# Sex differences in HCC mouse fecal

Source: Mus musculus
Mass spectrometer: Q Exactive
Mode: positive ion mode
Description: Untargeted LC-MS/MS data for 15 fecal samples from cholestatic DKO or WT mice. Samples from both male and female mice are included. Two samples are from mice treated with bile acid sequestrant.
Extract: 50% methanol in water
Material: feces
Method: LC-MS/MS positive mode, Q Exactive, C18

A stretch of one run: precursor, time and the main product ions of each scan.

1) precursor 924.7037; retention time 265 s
924.706 | 100 / 906.696 | 12 / 888.686 | 10 / 430.334 | 7 / 112.076 | 6 / 428.321 | 5 / 412.322 | 4 / 253.197 | 4 / 481.056 | 4 / 448.344 | 4 / 271.210 | 3 / 205.944 | 3 / 111.858 | 3 / 76.954 | 3

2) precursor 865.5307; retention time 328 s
473.241 | 100 / 80.948 | 86 / 437.264 | 42 / 415.283 | 2

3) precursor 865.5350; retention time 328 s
473.241 | 100 / 80.948 | 88 / 437.264 | 43 / 415.281 | 3

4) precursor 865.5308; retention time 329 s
473.241 | 100 / 80.948 | 69 / 437.264 | 39 / 415.282 | 3

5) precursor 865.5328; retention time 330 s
473.241 | 100 / 80.948 | 82 / 437.264 | 42 / 415.282 | 2
